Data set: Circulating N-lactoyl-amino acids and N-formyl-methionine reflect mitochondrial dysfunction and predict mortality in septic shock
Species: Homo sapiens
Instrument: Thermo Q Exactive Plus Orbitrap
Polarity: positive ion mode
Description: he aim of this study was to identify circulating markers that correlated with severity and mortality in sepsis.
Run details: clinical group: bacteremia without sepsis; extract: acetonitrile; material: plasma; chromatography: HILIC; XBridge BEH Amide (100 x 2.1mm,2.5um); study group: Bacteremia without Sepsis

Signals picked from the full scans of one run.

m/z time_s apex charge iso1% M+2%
187.071 224 5.2e5 1 11 -
182.048 224 4.6e5 - - -
141.066 224 3.3e5 - - -
97.076 224 3.0e5 - - -
170.970 224 3.0e5 - - -
153.041 224 2.5e5 - - -
188.128 224 2.3e5 - - -
181.072 224 1.8e5 - - -
142.123 224 1.6e5 - - -
301.118 224 1.6e5 - - -
170.058 224 1.5e5 - - -
246.124 224 1.3e5 - - -
236.095 224 1.2e5 - - -
500.285 224 1.2e5 - - -
272.185 224 1.1e5 - - -
96.068 224 1.1e5 - - -
155.056 224 1.0e5 - - -
154.050 224 1.0e5 - - -
136.039 224 9.8e4 - - -
153.091 224 9.7e4 - - -
160.060 224 9.4e4 - - -
113.060 224 7.2e4 - - -
107.085 224 6.9e4 - - -
95.085 224 5.6e4 - - -
135.080 224 5.2e4 - - -
152.107 224 4.5e4 - - -
137.060 224 4.0e4 - - -
426.144 224 3.4e4 - - -
255.097 225 2.8e5 - - -
186.076 225 1.8e5 - - -
185.056 225 1.5e5 - - -
144.982 225 1.3e5 - - -
245.059 225 1.2e5 - - -
371.138 225 1.1e5 - - -
282.133 225 1.1e5 - - -
140.082 225 8.6e4 - - -
238.107 225 7.5e4 - - -
95.060 225 6.8e4 - - -
251.179 225 6.5e4 - - -
544.311 225 6.4e4 - - -
190.144 225 6.3e4 - - -
344.139 225 5.7e4 - - -
155.070 225 5.7e4 - - -
146.980 225 5.5e4 - - -
108.044 225 4.7e4 - - -
105.070 225 4.5e4 - - -
299.237 225 4.2e4 - - -
371.097 225 4.1e4 - - -
102.066 226 5.7e5 - - -
483.342 226 5.0e5 1 28 -
412.284 226 4.3e5 1 32 -
393.223 226 3.0e5 1 24 -
131.058 226 2.9e5 - - -
269.190 226 1.8e5 - - -
287.200 226 1.6e5 - - -
394.172 226 1.5e5 - - -
196.046 226 1.4e5 - - -
139.050 226 1.4e5 - - -
252.125 226 1.3e5 1 26 -
230.102 226 1.3e5 - - -
229.155 226 1.2e5 - - -
126.055 226 1.1e5 - - -
361.166 226 1.0e5 - - -
335.067 226 6.7e4 - - -
288.134 226 6.5e4 - - -
504.272 226 6.4e4 - - -
122.024 226 5.7e4 - - -
198.051 226 5.4e4 - - -
119.085 226 5.1e4 - - -
268.075 226 4.7e4 - - -
153.127 226 4.7e4 - - -
206.067 226 3.6e4 - - -
414.053 228 5.1e5 1 14 -
254.220 228 3.0e5 - - -
488.298 228 2.8e5 1 24 -
269.059 228 2.6e5 - - -
323.171 228 1.8e5 - - -
595.369 228 1.4e5 - - -
259.115 228 1.2e5 - - -
256.224 228 1.1e5 - - -
633.255 228 9.4e4 - - -
187.096 228 9.1e4 - - -
150.112 228 6.4e4 - - -
223.053 228 6.2e4 - - -
528.281 228 5.4e4 - - -
153.029 228 4.7e4 - - -
364.196 228 4.6e4 - - -
154.086 228 3.8e4 - - -
88.076 229 4.0e5 - - -
85.028 229 2.9e5 - - -
270.134 229 2.7e5 - - -
204.087 229 1.8e5 - - -
286.139 229 1.8e5 - - -
180.102 229 1.7e5 - - -
120.044 229 1.5e5 - - -
152.043 229 1.3e5 - - -
450.176 229 1.1e5 - - -
221.092 229 1.0e5 - - -
253.109 229 8.5e4 - - -
243.120 229 6.7e4 - - -
510.280 229 6.6e4 - - -
277.208 229 6.1e4 - - -
132.102 229 5.4e4 - - -
202.050 229 5.3e4 - - -
314.779 229 5.0e4 - - -
247.168 229 4.6e4 - - -
718.022 229 4.2e4 - - -
328.211 229 4.0e4 - - -
290.105 229 4.0e4 - - -
346.131 229 3.8e4 - - -
316.776 229 3.7e4 - - -
177.055 229 3.7e4 - - -
112.039 229 3.4e4 - - -
124.087 230 8.8e5 - - -
100.112 230 3.4e5 - - -
100.022 230 2.6e5 - - -
299.139 230 2.6e5 1 19 -
98.071 230 2.6e5 - - -
231.134 230 1.7e5 - - -
274.118 230 1.6e5 - - -
111.055 230 1.5e5 - - -
347.221 230 1.4e5 - - -
213.112 230 9.3e4 - - -
108.081 230 8.9e4 - - -
365.232 230 8.3e4 - - -
256.820 230 8.0e4 - - -
285.123 230 5.4e4 - - -
180.087 230 4.7e4 - - -
364.142 230 4.5e4 - - -
239.106 230 4.2e4 - - -
312.155 230 4.1e4 - - -
300.057 231 4.5e5 - - -
144.065 231 3.6e5 - - -
118.065 231 3.3e5 - - -
266.139 231 3.1e5 1 21 -
244.065 231 2.8e5 - - -
96.922 231 2.2e5 - - -
360.068 231 2.0e5 - - -
337.142 231 1.9e5 1 17 -
144.044 231 1.5e5 - - -
201.050 231 1.4e5 - - -
528.316 231 1.4e5 - - -
355.113 231 1.1e5 - - -
463.087 231 1.0e5 - - -
269.138 231 9.4e4 - - -
198.862 231 9.2e4 - - -
196.865 231 9.2e4 - - -
408.179 231 8.7e4 - - -
243.069 231 6.5e4 - - -
254.824 231 6.0e4 - - -
206.117 231 5.8e4 - - -
251.128 231 5.2e4 - - -
258.818 231 4.7e4 - - -
292.970 231 4.7e4 - - -
109.101 231 4.0e4 - - -
227.039 231 3.9e4 - - -
229.118 231 3.9e4 - - -
137.046 233 7.4e5 1 6 -
298.114 233 4.1e5 - - -
166.072 233 2.6e5 - - -
535.287 233 2.0e5 - - -
179.037 233 1.5e5 - - -
249.021 233 1.3e5 - - -
251.075 233 1.2e5 - - -
134.060 233 1.1e5 - - -
222.076 233 1.0e5 - - -
269.088 233 1.0e5 - - -
203.081 233 9.5e4 - - -
217.118 233 8.3e4 - - -
498.269 233 8.3e4 - - -
288.092 233 6.6e4 - - -
477.284 233 6.0e4 - - -
225.061 233 5.7e4 - - -
345.002 233 5.6e4 - - -
530.332 233 4.9e4 - - -
139.025 233 3.4e4 - - -
173.128 234 7.6e5 1 9 -
80.948 234 7.3e5 - - -
207.138 234 1.4e5 - - -
170.081 234 1.4e5 - - -
270.170 234 1.1e5 - - -
89.035 234 9.4e4 - - -
235.133 234 8.8e4 - - -
112.896 234 7.1e4 - - -
343.005 234 6.8e4 - - -
188.092 234 6.2e4 - - -
288.119 234 6.1e4 - - -
293.047 234 5.8e4 - - -
291.068 234 5.7e4 - - -
253.143 234 5.6e4 - - -
245.096 234 5.3e4 - - -
215.114 234 5.1e4 - - -
552.162 234 5.1e4 - - -
549.266 234 5.1e4 - - -
401.180 234 5.0e4 - - -
178.035 234 3.3e4 - - -
82.945 235 2.8e5 - - -
162.058 235 2.7e5 - - -
263.102 235 2.6e5 1 17 -
189.087 235 2.3e5 - - -
145.032 235 2.0e5 - - -
155.045 235 1.9e5 - - -
287.100 235 1.8e5 - - -
134.027 235 1.6e5 - - -
172.072 235 1.5e5 - - -
237.087 235 9.8e4 - - -
197.092 235 9.7e4 - - -
430.316 235 7.5e4 - - -
98.919 235 7.4e4 - - -
88.022 235 6.6e4 - - -
140.903 235 5.5e4 - - -
291.118 235 5.2e4 - - -
274.165 235 4.4e4 - - -
263.139 235 4.0e4 - - -
172.133 235 3.7e4 - - -
129.102 235 3.4e4 - - -
219.084 236 2.7e5 - - -
220.119 236 2.2e5 1 12 -
99.055 236 1.7e5 - - -
186.112 236 1.5e5 - - -
313.100 236 7.7e4 - - -
138.906 236 7.2e4 - - -
211.069 236 6.6e4 - - -
194.054 236 6.0e4 - - -
285.084 236 5.4e4 - - -
227.125 236 5.2e4 - - -
326.196 236 5.0e4 - - -
300.180 236 4.8e4 - - -
282.181 236 4.6e4 - - -
208.118 238 2.0e5 - - -
275.106 238 1.5e5 - - -
162.112 238 1.5e5 - - -
238.071 238 1.3e5 - - -
128.933 238 8.3e4 - - -
236.998 238 6.5e4 - - -
281.113 238 5.7e4 - - -
214.138 238 5.1e4 - - -
501.263 238 4.3e4 - - -
153.055 238 4.1e4 - - -
183.069 239 2.7e5 1 9 -
195.087 239 1.2e5 - - -
158.027 239 7.1e4 - - -
297.088 239 6.7e4 - - -
227.053 239 6.2e4 - - -
195.113 239 6.0e4 - - -
160.133 240 4.8e5 1 10 -
136.048 240 2.0e5 - - -
302.196 240 1.3e5 - - -
205.051 240 1.1e5 - - -
176.037 240 9.2e4 - - -
307.019 241 1.8e5 - - -
104.992 241 1.7e5 - - -
533.091 241 8.0e4 - - -
181.097 241 6.7e4 - - -
409.149 241 4.5e4 - - -
199.001 241 3.9e4 - - -
157.076 243 5.3e5 1 14 -
265.035 243 2.3e5 - - -
589.301 243 1.5e5 1 42 -
73.076 243 1.1e5 - - -
93.021 243 4.4e4 - - -
170.060 244 5.2e5 - - -
560.306 244 5.0e5 - - -
91.054 244 4.1e5 - - -
565.261 244 2.7e5 - - -
143.073 244 2.7e5 - - -
176.128 244 2.7e5 - - -
218.092 244 2.3e5 - - -
219.076 244 2.1e5 - - -
201.065 244 1.8e5 - - -
221.092 244 1.8e5 - - -
115.054 244 1.7e5 - - -
142.065 244 1.5e5 - - -
85.040 244 1.5e5 - - -
462.196 244 1.4e5 - - -
173.071 244 1.1e5 - - -
140.016 244 9.5e4 - - -
467.152 244 9.2e4 - - -
74.023 244 8.8e4 - - -
288.130 244 8.4e4 - - -
113.071 244 7.5e4 - - -
89.071 244 4.9e4 - - -
293.056 245 5.9e5 - - -
138.055 245 5.6e5 - - -
206.095 245 5.4e5 - - -
394.995 245 5.1e5 - - -
758.569 245 4.6e5 1 48 -
351.031 245 4.5e5 - - -
431.168 245 3.5e5 - - -
475.132 245 3.4e5 1 24 -
176.069 245 3.2e5 - - -
77.038 245 2.7e5 - - -
117.057 245 2.6e5 - - -
189.067 245 2.4e5 - - -
281.031 245 2.0e5 - - -
307.144 245 1.8e5 - - -
416.976 245 1.5e5 - - -
701.203 245 1.5e5 1 37 -
97.028 245 1.5e5 - - -
160.076 245 1.4e5 - - -
126.012 245 1.2e5 - - -
97.040 245 1.2e5 - - -
268.104 245 9.3e4 - - -
380.255 245 8.2e4 - - -
145.076 245 7.4e4 - - -
172.096 245 6.6e4 - - -
501.198 245 5.4e4 - - -
94.065 246 6.5e5 - - -
93.070 246 4.3e5 - - -
587.285 246 2.5e5 1 31 -
102.046 246 2.2e5 - - -
74.024 246 1.9e5 - - -
782.568 246 1.8e5 1 41 -
119.073 246 1.7e5 - - -
105.070 246 1.7e5 - - -
79.054 246 1.5e5 - - -
786.599 246 1.5e5 1 47 -
115.039 246 1.5e5 - - -
185.056 246 1.4e5 - - -
436.121 246 1.3e5 1 44 -
477.212 246 1.2e5 - - -
355.004 246 1.1e5 - - -
516.109 246 1.1e5 - - -
116.082 246 8.9e4 - - -
87.055 246 8.2e4 - - -
390.193 246 8.0e4 - - -
156.102 246 7.9e4 - - -
314.148 246 6.1e4 - - -
306.986 246 5.7e4 - - -
207.112 247 4.2e5 - - -
148.076 247 2.2e5 - - -
198.062 247 1.9e5 - - -
104.062 247 1.4e5 - - -
174.055 247 9.8e4 - - -
236.171 247 8.9e4 - - -
115.075 247 7.7e4 - - -
291.031 247 6.1e4 - - -
106.065 247 4.1e4 - - -
94.065 248 7.9e5 - - -
175.079 248 7.3e5 - - -
136.076 248 6.1e5 - - -
253.056 248 5.3e5 1 15 -
265.118 248 4.8e5 - - -
183.076 248 3.7e5 - - -
247.048 248 3.7e5 - - -
275.123 248 3.0e5 - - -
85.028 248 2.9e5 - - -
313.085 248 2.2e5 - - -
234.167 248 2.0e5 - - -
451.136 248 2.0e5 - - -
385.142 248 1.4e5 - - -
163.086 248 1.4e5 - - -
288.107 248 1.1e5 - - -
297.105 248 9.0e4 - - -
153.066 248 7.2e4 - - -
339.166 248 6.1e4 - - -
125.090 248 5.9e4 - - -
78.046 248 5.9e4 - - -
87.046 248 3.7e4 - - -
113.060 248 3.7e4 - - -
89.079 248 3.4e4 - - -
220.064 250 5.2e5 - - -
303.095 250 4.3e5 - - -
130.050 250 3.3e5 - - -
397.110 250 2.3e5 - - -
120.045 250 2.0e5 - - -
646.415 250 1.5e5 1 46 -
242.045 250 1.3e5 - - -
191.085 250 1.1e5 - - -
135.003 250 1.1e5 - - -
794.467 250 1.1e5 - - -
154.050 251 3.2e5 - - -
154.061 251 2.7e5 - - -
296.149 251 2.3e5 - - -
261.094 251 2.2e5 - - -
760.583 251 1.6e5 - - -
226.024 251 1.3e5 - - -
290.134 251 9.9e4 - - -
138.013 251 8.2e4 - - -
806.567 251 8.1e4 - - -
260.075 251 6.0e4 - - -
117.066 251 4.5e4 - - -
268.090 252 5.5e5 - - -
74.071 252 4.9e5 - - -
287.160 252 2.1e5 - - -
268.008 252 1.8e5 - - -
284.064 252 1.6e5 - - -
247.105 252 1.1e5 - - -
112.051 252 9.6e4 - - -
226.082 252 8.1e4 - - -
203.139 252 7.4e4 - - -
270.006 252 5.4e4 - - -
392.287 252 4.3e4 - - -
175.119 252 4.3e4 - - -
159.076 252 4.2e4 - - -
247.111 253 7.3e5 - - -
304.161 253 7.0e5 - - -
87.093 253 2.1e5 - - -
326.146 253 1.8e5 - - -
223.020 253 1.6e5 - - -
